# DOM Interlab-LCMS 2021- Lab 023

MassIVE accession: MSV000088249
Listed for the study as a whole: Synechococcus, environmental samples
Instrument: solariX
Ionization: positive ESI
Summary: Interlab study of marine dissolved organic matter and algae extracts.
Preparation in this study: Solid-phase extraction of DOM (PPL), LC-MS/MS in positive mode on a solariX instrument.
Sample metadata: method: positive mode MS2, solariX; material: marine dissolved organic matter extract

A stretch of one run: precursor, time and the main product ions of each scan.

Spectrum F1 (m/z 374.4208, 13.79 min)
249.2228 12
279.2336 100
280.2369 18
293.2129 43
307.2286 18
311.2235 10
325.2393 88
326.2427 19
357.2657 10
365.2321 10

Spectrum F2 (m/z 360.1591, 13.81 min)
249.1864 28
277.2179 24
279.1971 65
279.2335 100
280.2369 24
281.2128 73
297.2078 76
311.2235 87
325.2393 33
326.2426 28

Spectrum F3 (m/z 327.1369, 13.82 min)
169.1234 20
179.1441 35
187.1340 25
275.2022 20
277.2179 100
279.2335 45
281.2129 29
295.2285 56
297.2079 23
309.2443 22

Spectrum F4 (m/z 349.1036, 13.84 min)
209.1161 4
223.1318 6
249.1864 9
279.2336 6
281.2128 6
319.1924 4
347.2213 100

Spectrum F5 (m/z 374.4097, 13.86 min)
247.2072 14
249.2228 12
279.2336 100
280.2369 19
281.2492 11
293.2129 38
307.2287 22
325.2394 62
326.2427 12
357.2659 27

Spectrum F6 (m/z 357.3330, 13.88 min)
247.2071 14
275.2022 26
279.2336 100
291.1972 16
293.2129 27
297.2078 15
307.2286 26
309.2079 18
311.2235 13
325.2393 28

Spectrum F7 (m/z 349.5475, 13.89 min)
229.1964 12
249.1864 58
250.1898 12
275.2022 22
279.1972 14
280.2369 8
281.2128 25
293.2129 30
325.2393 62
347.2213 100

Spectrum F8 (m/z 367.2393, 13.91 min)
217.1964 4
219.1393 4
249.1864 6
281.2128 7
303.1972 3
351.2525 4
365.2320 100
365.2685 5
367.2405 4

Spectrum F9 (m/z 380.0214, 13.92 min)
249.1864 56
275.2023 43
277.2178 62
293.2128 45
307.2285 47
309.2442 80
331.2286 48
351.2526 63
367.1900 86
378.2353 100

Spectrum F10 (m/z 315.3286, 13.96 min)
155.1076 24
169.1234 40
187.1340 35
201.1498 64
202.1531 8
215.1808 13
233.1914 24
251.2021 100
252.2055 18
283.2285 11

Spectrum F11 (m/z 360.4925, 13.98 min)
155.1076 21
169.1203 4
169.1233 27
187.1340 23
251.2021 100
277.2179 4
279.1972 7
297.2078 16
311.2235 9
338.2404 28

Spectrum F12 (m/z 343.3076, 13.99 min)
187.1340 16
277.2179 100
278.2212 18
279.1971 22
283.2286 12
293.2129 13
295.2285 28
297.2078 18
309.2442 21
313.2392 13

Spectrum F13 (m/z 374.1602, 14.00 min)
247.2071 17
249.2228 19
275.2022 16
279.2335 100
280.2369 21
293.2129 57
307.2286 19
311.2235 32
325.2393 100
326.2426 17

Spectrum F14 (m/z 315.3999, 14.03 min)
153.0920 7
155.1076 16
187.1340 21
203.1291 23
205.1964 8
215.1808 20
233.1915 23
251.2022 100
252.2055 17
283.2286 16

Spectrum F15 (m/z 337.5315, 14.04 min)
155.1076 55
169.1204 42
187.1340 69
203.1290 53
233.1914 63
275.2022 59
283.2286 59
307.2287 100
332.2816 69
335.2213 69

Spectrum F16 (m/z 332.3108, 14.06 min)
189.1133 28
203.1291 23
205.1963 18
217.1964 35
233.1914 18
235.2071 37
251.2021 79
283.2285 100
284.2318 18
299.2599 30

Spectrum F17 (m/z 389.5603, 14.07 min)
187.1340 15
241.1813 16
283.2285 100
293.2493 43
307.2286 33
321.2443 17
323.2600 16
337.2368 52
338.2402 21
339.2550 54

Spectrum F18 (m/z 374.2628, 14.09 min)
231.2121 75
249.2228 98
281.2491 47
291.1972 61
291.2336 78
293.2129 69
293.2493 55
311.2235 64
323.2599 65
325.2393 100

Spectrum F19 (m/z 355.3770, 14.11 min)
211.1342 9
263.2021 13
273.1866 5
291.1972 100
291.2336 15
292.2006 19
293.2129 10
309.2443 9
323.2237 64
324.2270 14

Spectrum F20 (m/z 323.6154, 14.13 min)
153.0919 7
193.1235 7
203.1290 8
245.1915 11
263.2022 6
273.1866 7
275.2022 5
291.1973 100
292.2006 15
293.2129 10

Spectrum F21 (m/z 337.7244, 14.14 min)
162.1276 18
209.1549 18
257.1915 18
275.2022 56
289.2180 30
305.2130 61
307.2286 52
324.2505 18
324.2554 100
335.2210 21

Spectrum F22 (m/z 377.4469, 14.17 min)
176.9697 17
195.1239 18
217.1965 25
294.2162 69
295.2287 19
312.2269 79
326.2427 64
345.2081 16
375.2163 31
375.2528 100

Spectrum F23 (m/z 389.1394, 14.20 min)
243.2122 11
261.2229 12
289.2180 11
293.2493 47
307.2287 50
308.2320 9
309.2443 11
339.2551 100
340.2584 21
341.2708 13

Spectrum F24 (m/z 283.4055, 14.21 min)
149.1334 20
159.1178 18
173.1335 14
191.1806 18
205.1963 100
206.1997 16
215.1807 61
233.1914 60
251.2021 98
252.2055 17

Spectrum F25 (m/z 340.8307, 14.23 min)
203.1290 29
215.1807 48
233.1914 26
251.2021 47
263.2385 38
291.2336 59
293.2493 36
307.2286 82
309.2442 34
339.2525 100

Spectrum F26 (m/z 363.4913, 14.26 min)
177.1132 8
182.1255 8
187.1340 19
195.1239 100
201.1497 17
277.2179 9
325.2393 17
332.2240 9
349.2969 21
361.2370 42

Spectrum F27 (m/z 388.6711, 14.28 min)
245.2279 27
261.2229 19
263.2386 44
293.2493 100
294.2527 22
295.2650 23
307.2287 38
309.2443 27
327.2914 37
339.2552 64

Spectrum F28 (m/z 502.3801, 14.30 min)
291.2336 15
327.2914 20
339.2553 42
359.2086 27
363.2527 13
389.3115 14
424.3658 18
485.3499 100
486.3534 27
502.3767 24

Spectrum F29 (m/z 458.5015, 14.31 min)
315.1821 76
377.2709 24
391.2861 33
393.3023 23
409.2971 34
411.2768 17
411.3127 16
423.3131 17
441.3235 100
442.3270 26

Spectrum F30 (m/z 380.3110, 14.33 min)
177.1132 4
195.1239 100
196.1272 11
363.3127 6

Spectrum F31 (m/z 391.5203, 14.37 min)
189.1133 17
245.2279 58
263.2386 88
264.2419 16
295.2650 26
327.2914 100
328.2947 22
341.2708 16
357.2657 52
379.2479 86

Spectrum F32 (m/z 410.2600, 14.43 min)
277.2178 15
291.2336 36
293.2129 14
349.2732 20
363.2552 16
393.3232 16
408.2286 14
408.2825 50
408.3496 17
410.2617 100

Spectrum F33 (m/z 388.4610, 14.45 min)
293.2493 69
305.2130 49
307.2286 66
325.2393 33
339.2551 100
340.2584 25
341.2345 20
355.2866 23
363.2527 23
377.2686 31

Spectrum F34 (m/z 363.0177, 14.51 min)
251.0483 46
252.0516 6
281.2129 3
294.2526 4
326.2790 4
351.2527 100
361.2370 60

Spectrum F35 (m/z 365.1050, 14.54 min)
251.0483 18
269.2492 68
293.2493 6
337.2395 10
346.2974 6
351.2527 51
359.2815 11
360.3132 8
361.2371 18
363.2527 100

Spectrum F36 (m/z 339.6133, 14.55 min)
151.1127 19
155.1076 29
179.1441 25
187.1340 25
229.1965 18
257.1915 28
275.2022 100
277.2179 77
307.2286 69
309.2443 23

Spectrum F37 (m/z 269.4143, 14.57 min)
149.1334 42
153.1283 8
163.1491 38
177.1648 13
179.1441 8
187.1340 7
219.2121 100
220.2154 15
237.2227 57
238.2261 12

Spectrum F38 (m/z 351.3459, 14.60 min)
176.9696 28
219.2121 71
237.2228 55
265.2179 86
303.2336 24
319.2285 67
321.2443 37
332.2299 61
349.2369 100

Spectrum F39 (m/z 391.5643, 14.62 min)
245.2279 52
246.2312 10
263.2386 100
264.2419 18
295.2650 43
296.2684 9
309.2443 14
327.2914 75
328.2947 16
359.2636 18

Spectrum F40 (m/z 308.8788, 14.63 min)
151.1127 7
161.1335 6
175.1492 5
179.1442 14
185.1336 5
241.1965 10
259.2072 10
277.2179 43
278.2213 8
307.2262 100

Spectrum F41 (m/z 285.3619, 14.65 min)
161.1335 22
175.1492 15
179.1441 24
207.2120 16
217.1964 100
218.1998 17
235.2071 44
253.2178 22
271.2284 49
277.2180 37

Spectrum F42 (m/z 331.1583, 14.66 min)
161.1335 26
165.1284 17
179.1441 53
217.1964 33
218.1998 22
235.2071 30
236.2105 14
271.2284 100
272.2319 12
277.2179 30

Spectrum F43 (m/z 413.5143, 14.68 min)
217.1964 32
271.2285 23
321.2806 7
331.2264 100
335.2238 10
349.2733 71
350.2768 13
365.2708 6
367.2866 17
411.2740 11

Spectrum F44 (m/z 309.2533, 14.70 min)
185.1184 5
185.1337 5
203.1291 12
207.1392 5
221.1550 5
241.1966 16
259.2072 11
277.2180 100
278.2213 20
307.2263 10

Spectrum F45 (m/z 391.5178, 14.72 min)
245.2278 51
246.2312 9
263.2386 100
264.2419 18
277.2179 10
295.2650 53
296.2683 11
309.2443 42
327.2914 47
359.2636 12

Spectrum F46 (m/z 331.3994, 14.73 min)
166.1151 12
207.1392 5
245.2279 11
259.2073 5
263.2386 100
264.2419 7
278.2213 20
309.2444 6

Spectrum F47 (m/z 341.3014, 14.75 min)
245.2279 7
263.2386 27
264.2419 4
277.2179 6
307.2286 4
331.2265 100
332.2297 15
339.2550 3

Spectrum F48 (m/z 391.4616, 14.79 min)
245.2279 54
263.2386 88
277.2179 21
295.2650 39
309.2443 60
327.2914 38
331.2264 100
332.2297 18
341.2708 23
349.2371 20

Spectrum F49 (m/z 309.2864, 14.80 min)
149.1334 17
161.1335 24
203.1290 19
231.2121 26
241.1965 19
259.2073 22
263.2386 91
277.2179 100
278.2212 17
307.2261 78

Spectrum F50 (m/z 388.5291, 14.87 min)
194.1541 5
289.2180 11
307.2245 6
307.2288 38
308.2320 9
309.2443 14
325.2393 100
326.2426 22
339.2551 61
340.2583 13

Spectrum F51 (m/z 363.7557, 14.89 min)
182.1283 39
183.1362 38
280.2368 24
289.2179 44
307.2259 17
311.2600 29
312.2633 21
333.2419 100
334.2452 21
358.2974 96

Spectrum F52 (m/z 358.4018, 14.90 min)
201.1497 19
215.1655 57
229.1812 36
277.2179 100
278.2213 19
279.2336 97
309.2443 81
310.2476 16
311.2599 63
340.2866 63

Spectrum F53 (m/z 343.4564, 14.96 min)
169.1234 38
170.1267 5
201.1498 73
202.1532 9
231.1605 4
243.2122 8
261.2229 19
279.2336 100
280.2370 20
311.2601 12

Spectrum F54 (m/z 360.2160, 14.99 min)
169.1233 21
187.1340 8
201.1497 100
202.1531 9
261.2229 9
277.2179 4
279.2336 52
280.2369 16
311.2599 44
312.2633 10

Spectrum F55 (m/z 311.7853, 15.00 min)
169.1233 18
179.1441 4
183.1391 5
201.1497 100
202.1532 5
243.2122 5
261.2228 9
277.2177 5
279.2335 20
280.2369 6

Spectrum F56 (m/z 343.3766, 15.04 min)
155.1077 8
185.1184 5
187.1341 29
203.1291 11
243.2122 9
261.2230 17
279.2337 100
280.2370 20
311.2601 20
341.2684 77

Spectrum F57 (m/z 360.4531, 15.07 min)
155.1077 4
187.1341 33
203.1291 19
261.2229 7
279.2336 87
280.2370 18
293.2494 6
311.2601 100
312.2634 21
343.2865 5

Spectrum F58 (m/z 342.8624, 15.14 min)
157.1597 12
189.1133 15
203.1290 10
233.2278 15
243.2122 15
261.2229 19
279.2336 43
307.2286 9
311.2600 12
341.2682 100

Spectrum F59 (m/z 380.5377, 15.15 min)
177.1132 13
195.1239 34
233.2279 20
243.2122 20
257.2490 10
280.2369 14
319.2649 12
342.2716 18
363.3126 100
364.3160 21

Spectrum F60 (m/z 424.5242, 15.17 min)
239.1503 20
243.2122 15
342.2718 14
363.3123 8
365.2684 51
366.2716 8
379.2480 23
407.3391 100
408.3425 22
422.2982 38
